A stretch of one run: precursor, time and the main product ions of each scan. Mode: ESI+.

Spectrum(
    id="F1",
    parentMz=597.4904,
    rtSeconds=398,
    peaks=[
    (115.1112, 6),
    (133.0857, 18),
    (173.1533, 9),
    (177.1122, 16),
    (213.2202, 4),
    (221.1374, 11),
    (257.2465, 16),
    (258.2469, 3),
    (265.1636, 11),
    (283.1729, 3),
    (301.2726, 15),
    (309.1886, 5),
    (353.2160, 4),
    (415.2528, 11),
    (539.4119, 5),
    (583.4409, 100),
    (584.4442, 19)
]
)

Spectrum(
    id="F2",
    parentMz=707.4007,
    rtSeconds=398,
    peaks=[
    (133.0861, 8),
    (237.0663, 10),
    (239.0849, 15),
    (243.1191, 9),
    (283.1119, 9),
    (283.2604, 20),
    (307.2676, 8),
    (309.1286, 7),
    (363.2514, 8),
    (419.2212, 13),
    (499.3563, 11),
    (587.4132, 100),
    (588.4176, 34),
    (605.4273, 16),
    (606.4220, 19),
    (607.4321, 20),
    (627.4709, 8),
    (697.4201, 7)
]
)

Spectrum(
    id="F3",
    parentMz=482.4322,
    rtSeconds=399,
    peaks=[
    (111.1169, 8),
    (113.1358, 4),
    (117.0861, 4),
    (133.0842, 5),
    (156.8850, 4),
    (221.1377, 8),
    (227.2348, 8),
    (235.1234, 5),
    (271.2628, 7),
    (283.1754, 54),
    (284.1724, 7),
    (315.2889, 7),
    (334.2919, 4),
    (378.3294, 4),
    (465.3781, 100),
    (466.3820, 29),
    (467.3829, 7),
    (468.3895, 6)
]
)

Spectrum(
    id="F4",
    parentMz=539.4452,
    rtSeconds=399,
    peaks=[
    (117.0915, 8),
    (133.0858, 100),
    (161.1186, 7),
    (169.1949, 19),
    (177.1118, 70),
    (213.2205, 13),
    (221.1373, 25),
    (257.2480, 38),
    (258.2516, 9),
    (265.1655, 15),
    (283.1765, 13),
    (301.2729, 33),
    (309.1928, 12),
    (327.2021, 11),
    (371.2275, 49),
    (372.2302, 9),
    (451.3647, 7),
    (495.3899, 10)
]
)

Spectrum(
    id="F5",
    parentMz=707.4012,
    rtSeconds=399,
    peaks=[
    (134.0873, 11),
    (146.1242, 11),
    (179.1225, 15),
    (243.1202, 12),
    (283.2624, 38),
    (284.2663, 11),
    (287.1539, 14),
    (327.1358, 12),
    (543.3859, 14),
    (587.4147, 100),
    (588.4146, 38),
    (603.4161, 13),
    (606.4290, 34),
    (607.4283, 22),
    (627.4718, 39),
    (628.4701, 25),
    (703.5343, 12),
    (704.5373, 14)
]
)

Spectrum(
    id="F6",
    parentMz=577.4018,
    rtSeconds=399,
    peaks=[
    (130.1343, 7),
    (131.0676, 8),
    (133.0875, 14),
    (177.1154, 17),
    (199.1212, 8),
    (235.1419, 9),
    (255.1727, 9),
    (283.2620, 31),
    (287.1411, 9),
    (301.2614, 7),
    (309.1562, 8),
    (316.9548, 11),
    (432.9984, 8),
    (441.3287, 8),
    (533.3253, 9),
    (569.3047, 8),
    (574.7216, 8),
    (575.4128, 100)
]
)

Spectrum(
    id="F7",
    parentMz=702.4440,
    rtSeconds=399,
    peaks=[
    (133.0878, 4),
    (163.0287, 3),
    (177.1131, 3),
    (207.0500, 3),
    (221.1368, 4),
    (233.0704, 4),
    (265.1636, 4),
    (283.2612, 16),
    (459.2821, 4),
    (503.3061, 3),
    (587.4146, 11),
    (605.4253, 100),
    (606.4269, 36),
    (607.4316, 12),
    (627.4614, 6),
    (685.5038, 11),
    (686.5101, 6),
    (700.0911, 4)
]
)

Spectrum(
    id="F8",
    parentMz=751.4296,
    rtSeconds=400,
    peaks=[
    (111.0395, 9),
    (133.0878, 11),
    (177.1105, 13),
    (221.1417, 12),
    (283.2650, 41),
    (327.2069, 14),
    (631.4402, 100),
    (632.4424, 30),
    (633.4396, 21),
    (649.4537, 28),
    (650.4528, 34),
    (651.4540, 22),
    (652.4565, 11),
    (671.4908, 18),
    (739.4780, 12),
    (741.9683, 11),
    (747.5619, 12),
    (748.5720, 21)
]
)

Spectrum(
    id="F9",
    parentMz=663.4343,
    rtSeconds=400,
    peaks=[
    (133.0859, 47),
    (177.1164, 50),
    (201.1096, 28),
    (265.1646, 24),
    (283.2636, 100),
    (284.2683, 40),
    (285.2744, 24),
    (327.1998, 28),
    (371.2243, 24),
    (412.7539, 23),
    (415.2574, 26),
    (460.2855, 31),
    (525.2925, 25),
    (543.3866, 44),
    (583.4440, 82),
    (584.4422, 29),
    (659.5336, 59),
    (660.5148, 31)
]
)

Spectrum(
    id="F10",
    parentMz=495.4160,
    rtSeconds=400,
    peaks=[
    (117.0915, 13),
    (133.0862, 100),
    (169.1930, 23),
    (177.1122, 90),
    (195.1232, 9),
    (213.2180, 17),
    (221.1385, 35),
    (239.1509, 9),
    (257.2471, 66),
    (258.2491, 9),
    (265.1700, 10),
    (283.1738, 23),
    (291.2161, 9),
    (301.2740, 26),
    (327.2020, 63),
    (407.3348, 15),
    (451.3635, 44),
    (452.3657, 11)
]
)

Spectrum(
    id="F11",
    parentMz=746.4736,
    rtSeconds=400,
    peaks=[
    (133.0860, 8),
    (177.1124, 5),
    (189.0428, 4),
    (283.2624, 16),
    (284.2650, 5),
    (375.1964, 3),
    (569.3056, 3),
    (631.4386, 4),
    (645.4902, 3),
    (649.4506, 100),
    (650.4543, 30),
    (651.4538, 10),
    (652.4530, 4),
    (671.4995, 4),
    (729.5366, 6),
    (738.9852, 7),
    (739.9858, 6),
    (741.4504, 3)
]
)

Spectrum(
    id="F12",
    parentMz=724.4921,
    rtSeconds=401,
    peaks=[
    (133.0843, 24),
    (190.1187, 11),
    (214.8065, 12),
    (270.1641, 12),
    (283.2630, 100),
    (284.2683, 24),
    (416.3445, 11),
    (551.8657, 11),
    (627.4705, 23),
    (628.6302, 12),
    (644.4924, 65),
    (645.4968, 48),
    (649.4511, 17),
    (677.6278, 12),
    (706.1168, 11),
    (708.4568, 18),
    (721.4598, 23),
    (722.4725, 22)
]
)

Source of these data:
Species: Homo sapiens
Mass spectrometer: maXis
Study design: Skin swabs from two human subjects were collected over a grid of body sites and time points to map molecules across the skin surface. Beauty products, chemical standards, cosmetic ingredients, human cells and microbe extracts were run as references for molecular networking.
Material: skin swab
Dataset: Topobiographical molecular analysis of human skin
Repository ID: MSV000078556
